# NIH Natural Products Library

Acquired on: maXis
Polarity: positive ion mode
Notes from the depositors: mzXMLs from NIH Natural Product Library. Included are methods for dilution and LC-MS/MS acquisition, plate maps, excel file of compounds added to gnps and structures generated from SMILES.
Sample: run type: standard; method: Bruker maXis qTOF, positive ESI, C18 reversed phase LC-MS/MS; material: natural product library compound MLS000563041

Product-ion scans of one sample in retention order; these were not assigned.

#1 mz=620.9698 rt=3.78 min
m/z (Th)	Relative intensity
313.0675	100.0
337.0792	61.0
397.0982	41.5
283.0616	39.0
379.0888	29.0
435.1208	26.5
295.0584	25.5
111.0442	24.5
314.0686	24.5
379.0616	23.5
243.0211	22.5
338.0815	22.0
351.1137	22.0
367.0737	22.0
380.0807	22.0
433.1054	21.5
398.0858	21.0
165.0723	20.5
352.0728	20.5
272.1409	19.5
296.0610	19.5
339.0686	19.5
379.1787	19.5
163.0304	19.0
318.8347	19.0
309.0842	18.0
323.0826	18.0
415.1136	18.0

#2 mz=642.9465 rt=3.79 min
m/z (Th)	Relative intensity
455.0995	100.0
401.1175	31.8
317.0497	31.1
419.0767	30.5
249.1624	29.8
495.0158	28.5
594.1721	27.8
423.0743	27.1
432.7824	27.1
435.2370	27.1
483.8279	27.1
365.0508	25.8
402.1226	25.8
391.0449	25.2
621.7249	23.8
223.9777	22.5
456.5175	22.5
545.1325	22.5
322.8918	21.9
335.0582	21.9
464.0496	17.2
627.1658	15.9
450.8201	13.2
329.7877	12.6
437.0700	11.3
477.7749	11.3
361.9554	9.3
438.0775	9.3

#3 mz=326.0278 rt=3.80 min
m/z (Th)	Relative intensity
176.0710	100.0
177.0764	30.2
250.0897	24.0
96.9227	22.2
149.0591	21.5
129.0207	20.7
119.0455	17.8
151.9497	17.5
146.0826	16.4
111.0944	16.0
266.1329	16.0
152.9450	15.6
188.0711	15.6
296.0880	15.3
202.8918	14.2
206.0736	14.2
294.1153	13.5
118.0686	13.1
278.0826	12.7
111.9793	12.0
252.0986	12.0
268.0781	12.0
274.8000	12.0
125.9801	11.6
224.9167	11.6
178.0202	11.3
277.0812	10.9
130.0354	9.8

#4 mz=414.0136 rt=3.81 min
m/z (Th)	Relative intensity
220.0962	100.0
366.0940	50.0
323.0910	46.3
241.0840	42.1
234.0699	34.8
176.8643	34.2
179.0668	34.2
353.0957	34.2
242.0890	32.3
283.0962	31.1
295.0581	30.5
308.1014	30.5
338.0685	30.5
174.9584	29.9
263.0735	29.9
326.1469	29.9
206.0936	29.3
281.0476	29.3
305.0765	28.7
178.0627	28.1
221.0709	27.4
352.1172	27.4
388.0512	27.4
132.9865	25.6
210.0756	25.6
325.0777	25.6
279.0659	25.0
313.1068	25.0

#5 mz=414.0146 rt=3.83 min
m/z (Th)	Relative intensity
220.0951	100.0
205.0719	55.7
353.0996	37.9
221.0975	31.9
241.0841	27.6
354.0963	23.9
179.0758	23.2
206.0781	21.6
279.0681	21.6
326.1348	21.4
323.0845	20.0
262.0598	19.8
292.0672	19.8
310.0798	18.7
251.0662	16.5
291.0658	15.8
265.0491	15.4
267.0979	15.4
296.0935	15.4
334.0713	15.0
278.0824	14.6
365.1015	14.6
295.0616	14.2
263.0642	13.8
266.0624	13.0
321.1162	12.5
237.0551	12.3
281.0770	12.3

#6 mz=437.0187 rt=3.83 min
m/z (Th)	Relative intensity
381.1080	100.0
355.1275	98.5
233.0444	87.3
220.0938	73.9
119.0594	62.0
178.0609	50.0
422.1630	50.0
421.1781	49.2
356.1302	46.3
234.0505	41.8
205.0484	39.6
120.0395	38.1
221.0944	38.1
150.0786	36.6
217.1202	36.6
232.2615	35.8
301.0399	35.1
245.1163	33.6
272.8566	32.8
245.0665	32.1
211.7577	31.3
107.0624	30.6
258.0807	30.6
261.1046	30.6
391.2055	30.6
217.0410	29.9
273.1148	28.4
353.1085	28.4

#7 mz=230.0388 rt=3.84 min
m/z (Th)	Relative intensity
174.0549	100.0
175.0581	42.6
120.0459	20.8
117.0586	15.3
122.1450	14.4
146.0615	13.9
176.9012	12.9
132.0425	12.1
157.0508	11.4
128.0503	11.1
156.0381	10.9
167.9715	10.9
161.0590	10.4
116.0487	10.2
133.0599	9.2
121.0411	8.2
146.9619	7.4
154.9128	7.2
115.9651	6.4
212.9177	6.4
182.0658	6.2
175.8149	3.7
148.0254	2.7
131.0381	2.5
135.9753	2.2

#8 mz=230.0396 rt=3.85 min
m/z (Th)	Relative intensity
174.0557	100.0
146.0569	14.5
156.0435	14.3
128.0479	6.8
121.0563	5.4
116.0421	5.0
117.0024	5.0
175.0614	5.0
188.0653	5.0
131.0357	4.6
144.0472	4.5
107.0782	4.0
110.9809	4.0
146.0348	4.0
116.1493	3.9
118.0619	3.9
120.0449	3.9
129.0407	3.9
151.0602	3.9
102.9948	3.8
142.0619	3.7
207.9976	3.7
176.0699	3.6
181.9206	3.3
98.0406	3.1
121.0409	2.9
195.1118	2.9
129.0566	2.8

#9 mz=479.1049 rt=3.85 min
m/z (Th)	Relative intensity
121.0644	100.0
211.1411	76.9
112.0741	31.2
183.1499	23.8
348.2274	19.0
266.1809	17.2
342.1824	17.0
349.2393	16.8
122.0700	15.9
314.1814	15.9
104.0559	14.2
157.0728	14.0
227.0765	12.7
96.8892	12.2
106.0366	12.0
128.9481	12.0
112.9902	11.6
198.1003	11.6
322.0652	10.9
151.0895	10.5
174.0746	10.5
185.1426	10.5
268.0938	10.3
212.1494	10.0
153.0481	9.8
281.9754	9.8
237.1633	9.6
419.0218	9.4

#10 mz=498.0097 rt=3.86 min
m/z (Th)	Relative intensity
160.0859	100.0
293.0939	34.7
174.0221	31.6
133.0729	30.1
161.0790	27.5
131.0516	25.9
162.0530	25.9
243.0824	25.4
298.9539	23.3
455.3134	23.3
120.0860	22.3
229.1006	22.3
399.8338	21.8
323.2163	20.7
494.7708	20.7
241.1067	20.2
242.1122	20.2
370.1984	19.7
186.1025	18.7
157.0653	18.1
268.1036	18.1
159.0766	17.6
316.9495	17.6
214.0370	17.1
275.0931	17.1
290.9150	16.6
370.9417	16.6
141.9599	16.1

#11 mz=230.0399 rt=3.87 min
m/z (Th)	Relative intensity
174.0548	100.0
128.0495	17.5
175.0575	11.9
120.0454	9.5
156.0449	7.1
130.0262	6.5
146.0573	6.2
118.0614	4.8
147.0582	4.0
157.0446	3.9
121.0451	3.4
182.9639	3.2
133.0507	3.0
176.0606	3.0
129.0590	2.9
115.9822	2.9
112.9670	2.8
151.9422	2.7
117.0533	2.7
170.0466	2.6
104.1089	2.5
146.0224	2.5
150.8965	2.5
162.0569	2.5
178.9107	2.5
188.0689	2.5
162.0025	2.4
174.9872	2.3

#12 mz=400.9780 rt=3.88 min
m/z (Th)	Relative intensity
268.0923	100.0
214.0500	71.2
254.0805	37.9
216.0658	29.3
229.0665	29.3
143.8158	28.7
219.0984	27.6
133.0668	25.9
272.1142	25.9
251.0883	25.3
275.1100	24.7
118.0296	24.1
240.0883	23.0
383.1422	23.0
215.0518	21.3
336.1242	21.3
337.1248	21.3
269.0926	20.7
175.0741	19.5
138.0931	18.4
173.9042	18.4
192.0660	18.4
251.0662	18.4
271.0717	17.8
207.1663	17.2
352.1357	15.5
325.1590	12.6
269.1478	12.1

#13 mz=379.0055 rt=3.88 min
m/z (Th)	Relative intensity
232.0967	100.0
276.0648	50.3
272.0846	40.5
315.1595	37.9
191.0622	37.3
246.1117	34.6
125.1103	33.3
193.0662	32.7
297.3357	32.7
193.0962	31.4
136.0797	30.7
329.1523	30.7
200.9120	29.4
187.0652	28.8
106.0654	28.1
205.0832	28.1
207.0030	28.1
214.0897	28.1
225.0210	28.1
217.0557	27.4
230.8562	27.4
218.9187	26.8
192.0646	26.1
197.0294	26.1
149.0587	25.5
206.0788	25.5
218.1173	25.5
238.8963	25.5

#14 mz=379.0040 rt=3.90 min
m/z (Th)	Relative intensity
192.0645	100.0
294.0950	60.0
148.0450	53.0
247.1150	52.0
206.0887	49.0
193.0703	47.0
220.1044	47.0
146.9910	46.0
218.1188	45.0
246.1185	45.0
272.8932	44.0
216.0719	43.0
225.0064	43.0
138.0886	42.0
172.0721	42.0
190.0471	42.0
232.0983	42.0
251.8777	41.0
276.0620	41.0
149.0590	39.0
150.0544	39.0
244.0957	39.0
246.1075	39.0
187.0688	38.0
279.0728	38.0
274.0946	37.0
149.0419	36.0
245.1012	35.0

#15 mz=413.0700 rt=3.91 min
m/z (Th)	Relative intensity
241.0877	100.0
326.1383	87.6
114.0890	40.3
106.8439	36.4
213.0879	31.0
283.1136	31.0
327.1344	27.1
127.8617	24.8
237.0668	24.8
282.1132	24.8
315.1035	24.0
242.0850	22.5
227.9537	21.7
329.9828	20.9
343.2334	20.9
220.0926	18.6
327.8603	16.3
313.0929	10.9
397.8370	10.9
327.0356	7.8

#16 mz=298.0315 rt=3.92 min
m/z (Th)	Relative intensity
144.0804	100.0
145.0797	29.5
118.0687	29.0
158.0775	26.3
178.1132	26.3
220.9349	22.1
143.0763	21.6
155.0543	21.1
296.1172	21.1
256.1050	20.5
281.1112	20.5
254.9096	20.0
271.1239	19.5
129.0614	18.9
128.0527	17.4
158.9370	16.8
117.0867	16.3
280.1077	10.0
115.0540	8.9
255.0939	8.9
226.0645	8.4
163.0100	5.3

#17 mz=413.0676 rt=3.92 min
m/z (Th)	Relative intensity
241.0817	100.0
327.1411	41.4
354.8228	33.7
119.0894	32.5
170.0972	32.0
283.0935	32.0
189.0770	30.2
179.9534	29.6
205.0294	29.0
242.0879	28.4
321.8911	27.2
185.0186	26.6
194.0546	26.6
326.1401	26.6
142.0813	26.0
313.0224	26.0
205.9734	22.5
213.0923	22.5
218.0747	22.5
284.0923	22.5
349.1770	21.9
252.1020	21.3
259.8972	20.7
316.1359	16.6
203.9166	14.2
157.0981	10.1
324.3775	10.1

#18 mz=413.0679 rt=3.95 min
m/z (Th)	Relative intensity
241.0819	100.0
326.1385	76.6
282.1160	48.6
248.1362	46.7
108.9194	45.8
326.0180	43.9
242.0857	43.0
284.1059	43.0
327.1510	43.0
133.0854	42.1
152.0456	39.3
189.0826	39.3
324.2165	39.3
325.0126	39.3
260.0908	38.3
269.1288	38.3
283.1506	38.3
198.0649	35.5
203.1217	35.5
255.0973	35.5
341.2234	33.6
174.0647	31.8
283.0955	31.8
115.0349	30.8
118.0623	29.9
107.9764	29.0
213.0896	26.2
301.8976	23.4

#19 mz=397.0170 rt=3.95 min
m/z (Th)	Relative intensity
147.0576	100.0
175.0474	43.9
120.0827	36.0
148.0620	30.2
176.0872	28.6
348.9021	27.5
261.1438	27.0
203.0835	24.3
133.0762	23.8
288.8185	23.8
361.0662	23.8
204.0735	23.3
292.0577	22.8
294.0782	22.8
146.0588	21.2
244.8677	21.2
266.9489	20.6
183.0531	19.6
345.2240	19.6
355.1943	19.0
274.9159	18.5
205.0808	18.0
123.8626	16.9
270.9177	16.9
103.0477	16.4
395.2597	15.9
142.0576	14.3
150.0814	13.8

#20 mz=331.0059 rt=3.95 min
m/z (Th)	Relative intensity
249.0657	100.0
254.1192	60.8
155.9926	54.9
250.0817	50.0
130.0311	45.1
123.1150	43.1
221.0636	43.1
146.0179	38.2
220.0869	37.3
260.3179	37.3
293.0585	34.3
157.9100	26.5
329.2061	26.5
198.0257	4.9

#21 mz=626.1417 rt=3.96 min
m/z (Th)	Relative intensity
133.0877	100.0
424.2051	55.2
475.8845	51.0
486.8183	43.8
107.9702	42.7
353.8977	42.7
251.1266	41.7
313.0508	40.6
145.0503	39.6
443.2081	38.5
344.9615	36.5
549.2949	34.4
582.8214	33.3
403.1771	29.2
404.1247	29.2
522.9374	29.2
259.0831	27.1
623.3389	27.1
467.8303	26.0
623.2743	25.0
420.0016	22.9
553.7305	20.8
229.1423	10.4
144.1839	7.3
265.2460	5.2

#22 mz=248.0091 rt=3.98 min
m/z (Th)	Relative intensity
191.0697	100.0
107.0496	37.4
170.9667	32.5
190.0579	32.5
192.0854	32.5
204.0785	32.5
160.0781	31.7
119.0828	30.1
135.0787	28.5
168.9274	28.5
246.2395	26.8
130.0241	25.2
212.1050	22.8
246.0928	22.8
202.9881	15.4

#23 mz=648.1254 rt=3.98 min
m/z (Th)	Relative intensity
133.0857	100.0
186.0812	100.0
608.0536	95.6
289.0176	93.3
491.8762	93.3
226.9479	91.1
535.0763	91.1
320.9916	88.9
308.1992	86.7
503.9467	86.7
367.8745	75.5
192.0689	73.3
442.9822	73.3
343.1815	71.1
495.9810	71.1
628.3019	71.1
471.7119	66.6
193.0217	64.4
285.0691	64.4
528.1380	64.4
417.7972	62.2
273.0804	57.8
578.7243	57.8
556.2521	53.3
557.1631	51.1
530.0424	48.9
569.7438	46.7
627.6785	46.7

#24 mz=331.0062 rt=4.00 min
m/z (Th)	Relative intensity
249.0649	100.0
149.0539	21.8
146.9643	20.7
234.0819	18.8
121.0297	18.4
166.0620	18.4
250.0728	18.4
264.1106	18.4
291.1021	18.4
132.0471	16.9
130.0267	16.5
206.0620	16.1
147.0511	15.7
193.0768	15.7
247.9914	14.6
221.0687	14.2
235.0879	14.2
248.0761	13.8
185.0806	13.0
251.0725	13.0
283.2204	13.0
290.0809	12.3
315.0924	11.5
247.0834	11.1
146.0272	10.0
154.0174	10.0
259.1209	10.0
261.0468	3.8

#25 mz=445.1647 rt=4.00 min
m/z (Th)	Relative intensity
112.0762	100.0
183.1529	47.5
221.1605	36.2
332.2324	35.2
333.2368	34.2
227.0587	30.6
96.0819	26.0
105.0705	25.0
357.9220	25.0
150.1469	24.5
133.0829	24.0
297.9709	23.5
175.0451	23.0
366.0899	22.4
278.0359	21.9
113.0754	21.4
103.0555	20.9
211.1387	20.4
253.0474	20.4
193.0464	19.9
298.1015	19.9
117.1053	18.9
199.0263	18.9
207.0546	18.9
225.1613	18.9
315.8595	18.9
365.1651	18.9
138.0229	18.4

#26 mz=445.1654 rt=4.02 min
m/z (Th)	Relative intensity
183.1537	100.0
332.2283	61.5
211.1477	59.2
113.0539	41.5
212.1549	38.5
221.1686	36.9
103.0537	34.6
209.9575	33.8
338.9951	33.8
222.1613	32.3
382.8078	32.3
213.0458	31.5
333.2373	31.5
105.0683	30.8
296.2179	30.0
386.2814	30.0
323.3353	29.2
378.0757	29.2
156.9335	28.5
207.0749	27.7
135.0441	26.9
194.0490	26.9
371.2340	26.9
405.0892	26.9
112.0755	26.1
181.1863	26.1
209.0385	25.4
341.9404	23.1

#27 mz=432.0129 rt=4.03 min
m/z (Th)	Relative intensity
278.0843	100.0
192.0636	81.5
324.0801	48.8
109.0793	34.6
279.0926	30.2
286.9643	30.2
166.0684	29.6
280.0744	29.6
278.1326	29.0
179.9667	26.5
115.0754	25.3
235.0760	24.1
331.1370	24.1
164.0815	23.5
331.2203	22.2
373.9039	22.2
185.8506	21.6
405.0932	21.6
236.0902	19.8
240.1071	19.8
110.0898	17.3
307.0858	16.7
148.0425	13.0
191.8595	12.3
255.9274	11.1
281.8492	10.5
346.3154	8.6
97.1080	3.1

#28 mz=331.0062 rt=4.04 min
m/z (Th)	Relative intensity
249.0660	100.0
221.0721	61.3
130.0286	57.9
121.0325	51.1
248.0886	20.7
98.0350	19.9
139.0586	19.5
222.0773	19.5
129.0479	18.4
147.0586	18.4
320.9670	18.4
146.8777	18.0
176.2086	17.7
186.0715	17.3
223.0820	17.3
286.1019	17.3
194.0609	16.9
220.0897	16.9
179.0095	16.5
314.0939	16.5
274.1078	16.2
105.0350	15.0
146.0215	15.0
166.0671	15.0
209.1364	15.0
248.8828	15.0
287.1128	15.0
261.0818	14.7

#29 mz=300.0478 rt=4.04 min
m/z (Th)	Relative intensity
256.0982	100.0
144.0814	54.4
157.0749	49.8
271.1241	48.5
257.0984	36.1
269.1105	28.9
209.0674	21.0
243.0894	18.7
255.0954	18.0
282.2136	17.7
144.1026	16.7
97.9974	15.7
130.0685	15.7
125.0215	15.4
194.9123	15.4
197.1918	15.4
143.0699	15.1
211.0548	14.4
115.0583	13.8
219.0369	13.8
230.8264	13.4
121.9451	13.1
127.0368	13.1
141.0677	13.1
158.0764	13.1
211.0780	13.1
145.0825	12.8
152.1585	12.5

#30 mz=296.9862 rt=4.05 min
m/z (Th)	Relative intensity
208.0643	100.0
236.0560	90.2
264.0439	89.4
256.0995	86.1
268.0392	85.3
271.1206	74.6
267.0448	73.8
183.0557	71.3
144.0839	45.9
150.0813	44.3
224.0554	43.4
265.0621	43.4
143.0794	42.6
198.0461	41.8
209.0559	40.2
267.0389	39.4
279.0482	39.4
132.0679	38.5
142.0616	37.7
253.0731	37.7
101.0112	36.9
244.1144	36.9
283.1103	35.3
157.0782	34.4
279.0894	34.4
180.0602	33.6
219.0457	32.8
229.0609	32.8

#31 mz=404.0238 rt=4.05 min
m/z (Th)	Relative intensity
251.0682	100.0
336.1238	95.9
183.0827	49.2
165.0697	41.8
107.0559	39.4
221.0557	39.4
120.0710	36.1
234.9009	36.1
279.0702	35.3
278.0780	34.4
252.0784	32.8
109.1001	32.0
217.1059	30.3
280.0678	28.7
222.0635	27.1
337.1248	27.1
223.0760	26.2
333.0412	26.2
99.0704	24.6
339.0099	24.6
254.9097	23.8
308.0947	22.9
233.0634	22.1
156.9485	20.5
380.9586	4.1

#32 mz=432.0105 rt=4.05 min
m/z (Th)	Relative intensity
278.0826	100.0
192.0628	85.4
334.8743	58.3
387.0446	53.4
205.0693	49.5
376.1241	49.5
245.1074	46.6
235.0754	42.7
251.0761	42.7
386.2072	42.7
280.0778	41.7
348.1848	41.7
283.0601	39.8
159.0575	38.8
279.0796	38.8
109.0766	37.9
164.0637	37.9
110.0752	36.9
107.0580	35.9
296.0815	34.0
330.8945	27.2
405.0894	24.3
335.0492	23.3
292.9766	19.4
406.0794	7.8

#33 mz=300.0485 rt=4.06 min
m/z (Th)	Relative intensity
256.1001	100.0
144.0805	49.0
271.1228	31.3
157.0766	19.9
269.1075	14.3
257.1028	12.1
143.0745	10.5
117.0715	10.3
255.0915	9.3
145.0840	8.3
272.1252	7.6
254.0944	6.8
270.1126	6.7
130.0664	5.9
115.0540	5.6
128.0482	5.5
158.0848	4.8
104.0582	4.3
154.0677	4.3
155.0621	4.2
142.0637	4.1
253.0933	4.1
270.7668	4.1
119.9511	3.6
139.0632	3.6
241.1098	3.3
144.1182	3.2
283.1190	3.2

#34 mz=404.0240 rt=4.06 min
m/z (Th)	Relative intensity
251.0700	100.0
336.1224	92.7
99.0670	90.7
279.0669	54.8
252.0747	40.9
278.0810	35.7
337.1238	35.3
223.0700	20.1
193.0661	18.7
197.0586	18.3
100.0723	16.6
221.0578	15.4
226.2620	13.3
211.0895	12.0
224.0805	12.0
98.0586	11.2
95.0586	10.8
108.1335	10.6
149.0249	10.6
114.9622	10.4
209.0673	10.0
273.9232	10.0
261.0568	9.8
335.0406	9.8
210.0671	9.5
279.0999	9.5
224.1802	9.3
265.0757	9.1

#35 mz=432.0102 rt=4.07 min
m/z (Th)	Relative intensity
278.0832	100.0
280.0877	91.8
405.0720	47.3
198.8722	43.6
107.0662	41.8
192.0638	41.8
279.0936	40.0
317.0424	36.4
299.0305	33.6
153.0435	29.1
205.0750	28.2
309.1120	28.2
224.9258	27.3
158.9596	26.4
274.8893	23.6
334.2081	21.8
213.2696	20.9
333.9934	20.0
377.6888	10.0
333.7207	9.1
396.0670	8.2

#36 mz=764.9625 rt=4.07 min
m/z (Th)	Relative intensity
466.0835	100.0
467.0885	73.4
468.0727	36.7
238.1251	24.3
404.3725	24.3
192.0718	23.0
331.8545	22.1
470.0711	21.2
374.0540	20.8
334.0553	20.3
216.0193	19.9
191.0058	19.5
269.1645	19.5
470.1100	19.0
189.0113	17.7
331.1117	17.7
351.9980	17.7
335.0494	17.3
362.0617	16.8
450.0764	16.8
205.9081	16.4
333.0366	15.5
387.0680	15.5
426.1295	15.5
597.7040	15.5
727.3188	15.5
413.7474	15.0
696.2841	15.0

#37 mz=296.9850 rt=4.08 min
m/z (Th)	Relative intensity
256.0993	100.0
144.0803	53.0
271.1255	40.2
269.1082	22.1
142.0583	20.0
157.0769	19.4
255.0909	17.6
143.0746	13.1
115.0547	12.9
128.0473	11.0
132.9614	9.3
221.9893	8.7
155.0939	8.6
254.2522	8.0
126.9518	7.7
123.9001	7.5
169.0802	7.5
256.1344	7.5
262.1061	7.5
117.0662	7.4
146.0587	7.4
208.0670	7.4
170.0858	7.2
195.0623	7.2
206.1452	6.9
281.1079	6.9
179.0734	6.8
180.0282	6.8

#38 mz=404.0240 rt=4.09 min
m/z (Th)	Relative intensity
336.1232	100.0
251.0697	82.6
252.0747	59.1
337.1259	36.8
99.0699	35.7
221.0597	18.0
181.0638	16.5
100.0713	15.3
223.0768	14.5
338.1259	14.3
278.0806	12.0
280.0649	11.4
279.0602	11.0
308.0885	10.9
234.0580	10.5
254.8811	10.1
296.1055	10.1
195.0852	9.9
256.0708	9.9
241.1415	9.7
250.8018	9.3
148.0378	9.1
183.0773	8.9
209.0594	8.9
321.2166	8.9
335.9095	8.9
165.0677	8.7
240.9221	8.7

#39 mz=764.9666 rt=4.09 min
m/z (Th)	Relative intensity
466.0790	100.0
333.0410	35.7
468.0788	34.2
467.0803	33.2
353.1042	29.6
362.0841	26.6
611.6718	26.6
359.8757	26.1
416.0381	25.6
438.0858	24.6
387.0799	24.1
335.1512	23.6
450.0259	23.6
340.9292	22.1
436.1884	22.1
434.9547	21.6
186.0081	21.1
469.0826	21.1
208.0298	20.1
571.9462	20.1
700.1786	20.1
279.1626	19.6
531.5516	19.6
174.9928	19.1
188.0195	19.1
549.2061	18.6
716.0431	18.6
360.8505	18.1

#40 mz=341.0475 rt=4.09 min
m/z (Th)	Relative intensity
296.1370	100.0
268.1076	38.0
242.1284	35.4
241.1150	26.2
203.0479	24.9
240.1123	24.9
283.1405	24.0
227.1851	23.6
146.0539	23.2
295.9925	22.8
253.0801	22.4
144.9472	21.9
197.0605	21.9
131.0042	21.5
212.0536	20.3
216.9799	20.3
110.1128	19.4
176.9968	19.0
208.0671	18.6
185.0538	18.1
221.0948	18.1
328.0514	17.3
199.0885	16.9
183.0504	16.5
240.9808	16.5
224.0819	16.0
136.9776	15.6
140.8315	15.6

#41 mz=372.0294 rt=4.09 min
m/z (Th)	Relative intensity
130.0647	100.0
132.0808	97.1
175.0877	97.1
234.0746	85.4
215.0736	71.8
203.0871	70.8
158.0626	68.0
189.0552	58.3
191.9229	54.3
270.1025	46.6
129.0683	45.6
229.0940	44.7
249.0869	44.7
204.0810	42.7
187.0845	41.7
103.0557	40.8
177.0551	40.8
257.0881	40.8
133.0854	39.8
188.0822	39.8
313.2092	39.8
185.0674	38.8
324.1304	38.8
178.0549	37.9
316.0582	37.9
217.0737	36.9
222.8948	36.9
201.9236	35.0

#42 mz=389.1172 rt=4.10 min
m/z (Th)	Relative intensity
149.0274	100.0
311.0713	100.0
249.8728	84.4
194.0436	76.6
359.1172	62.5
123.9622	60.9
192.9859	59.4
258.0141	57.8
214.8917	56.3
387.2405	54.7
230.1888	51.6
251.1202	51.6
274.8366	51.6
249.0712	50.0
384.7965	48.5
341.2453	40.6
323.2316	37.5
237.0454	35.9
345.9416	32.8
276.0635	17.2
209.8134	7.8

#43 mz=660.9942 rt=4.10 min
m/z (Th)	Relative intensity
333.0427	100.0
541.5232	52.7
439.7704	46.4
362.0613	45.5
249.0579	42.0
354.1223	42.0
484.4453	42.0
346.0749	41.1
331.1285	39.3
415.1454	39.3
427.8034	39.3
332.1279	38.4
313.8894	37.5
351.0503	37.5
327.9289	36.6
329.0904	35.7
336.0560	35.7
347.9360	33.9
370.0732	33.9
326.0502	33.0
464.1396	33.0
282.1467	32.2
312.0972	31.2
335.0393	31.2
639.3561	31.2
333.1067	29.5
438.1108	29.5
486.7742	28.6

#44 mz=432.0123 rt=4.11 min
m/z (Th)	Relative intensity
278.0815	100.0
192.0646	48.6
109.0748	34.1
279.0888	26.5
250.0886	24.3
193.0773	22.6
124.0796	18.7
236.0719	16.8
183.1257	15.4
220.0395	15.1
235.0700	14.5
158.9696	14.2
280.0897	14.2
375.1635	14.2
172.8012	14.0
202.0904	14.0
206.0766	13.7
234.0622	13.7
95.9787	12.6
304.9690	12.6
109.1001	12.3
149.0468	12.3
174.8979	12.3
159.1227	12.0
269.0339	12.0
405.0987	11.2
174.0593	10.9
121.0522	10.6

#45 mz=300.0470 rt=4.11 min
m/z (Th)	Relative intensity
256.0986	100.0
144.0826	68.2
157.0785	37.6
271.1272	34.3
154.0670	18.7
269.1220	18.7
141.9888	16.5
269.1012	16.5
128.0212	16.2
272.1266	15.9
139.1102	15.6
120.9712	15.3
163.0379	15.0
254.0841	15.0
257.1023	15.0
97.8695	12.5
127.0502	12.2
128.0550	12.2
145.0813	12.2
243.9651	12.2
129.1700	11.0
145.8591	11.0
248.9738	11.0
255.0993	9.2
173.9149	8.9
270.1168	8.6
135.9824	7.6
204.0786	7.6

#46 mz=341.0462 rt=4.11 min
m/z (Th)	Relative intensity
296.1394	100.0
240.1109	24.0
211.0839	22.0
226.0922	15.8
213.1022	15.3
268.1111	14.6
269.1178	14.6
297.1418	13.7
212.0914	12.8
197.0690	12.2
253.0857	11.7
252.1333	10.2
267.0365	9.8
242.1252	9.7
131.0657	9.5
198.0731	9.5
254.1335	9.5
178.1451	8.9
241.0888	8.9
130.0627	8.7
225.0975	8.6
264.1045	8.4
147.0538	8.2
199.0808	8.2
241.1197	8.2
129.0456	8.0
185.1133	8.0
237.1127	8.0

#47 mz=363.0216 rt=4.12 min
m/z (Th)	Relative intensity
240.1040	100.0
292.8880	98.1
276.8992	96.1
232.1314	78.9
109.0253	76.9
320.0868	76.9
178.0628	75.0
253.1395	73.1
177.1503	69.2
226.9091	65.4
260.0834	61.5
305.8698	61.5
142.0006	59.6
310.9097	55.8
258.9964	51.9
220.9527	42.3
149.0492	40.4
162.0179	40.4
211.0345	21.2

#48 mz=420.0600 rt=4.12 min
m/z (Th)	Relative intensity
375.0825	100.0
410.8216	49.6
255.0971	48.7
141.0583	47.8
148.0726	46.9
183.0692	45.2
240.0763	40.0
390.1086	40.0
405.1133	40.0
381.2130	39.1
303.1470	36.5
134.0606	35.6
193.0467	35.6
119.0742	34.8
107.0476	33.9
406.0993	32.2
133.0532	31.3
414.0025	31.3
131.1272	29.6
342.0582	28.7
241.1475	27.0
393.1137	24.4
390.1676	23.5
349.0468	16.5
406.7132	15.6
367.8099	12.2
375.2405	7.8

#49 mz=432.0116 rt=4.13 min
m/z (Th)	Relative intensity
278.0832	100.0
192.0654	55.6
279.0880	26.2
109.0778	20.8
280.0753	14.9
234.1245	11.0
252.0953	10.6
250.0889	9.7
312.1036	9.3
193.0715	9.1
328.0436	8.9
234.0483	8.7
131.0381	8.4
323.2346	8.4
164.0634	8.2
221.0174	8.2
235.0599	8.2
248.0729	8.2
265.9217	8.2
333.0782	8.2
262.0478	8.0
237.0541	7.8
387.0674	7.8
233.0690	7.6
300.9915	7.6
203.0475	7.4
293.9819	7.4
162.0520	7.3

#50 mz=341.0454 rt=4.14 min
m/z (Th)	Relative intensity
296.1398	100.0
240.1132	56.4
297.1398	49.8
268.1083	43.3
211.0840	42.7
254.0874	21.7
253.0808	20.6
120.0425	16.2
238.0557	16.0
225.0968	15.6
213.0974	15.2
223.0826	14.2
296.0364	14.0
268.1507	13.5
148.0399	13.1
109.0999	12.7
147.0522	12.5
193.0768	12.3
282.1277	12.3
150.8207	12.1
174.0512	11.5
212.0799	11.0
212.1024	10.8
239.0730	10.8
116.0122	10.4
150.0898	10.4
200.0875	10.4
171.1020	10.2

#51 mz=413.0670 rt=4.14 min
m/z (Th)	Relative intensity
241.0844	100.0
326.1370	38.2
242.0884	29.9
283.0952	27.2
283.1178	21.7
327.1490	16.7
267.1029	15.2
241.1317	10.9
255.0997	10.7
347.1711	10.7
328.1457	10.6
295.0544	10.2
185.0968	10.0
175.9521	9.6
237.0970	9.2
165.0771	9.0
244.0985	8.4
282.0994	8.4
132.0928	8.3
206.1992	8.3
213.0799	8.3
201.1490	8.1
241.0236	8.1
282.9826	8.1
214.0664	7.7
284.1017	7.7
114.8383	7.5
202.9143	7.5
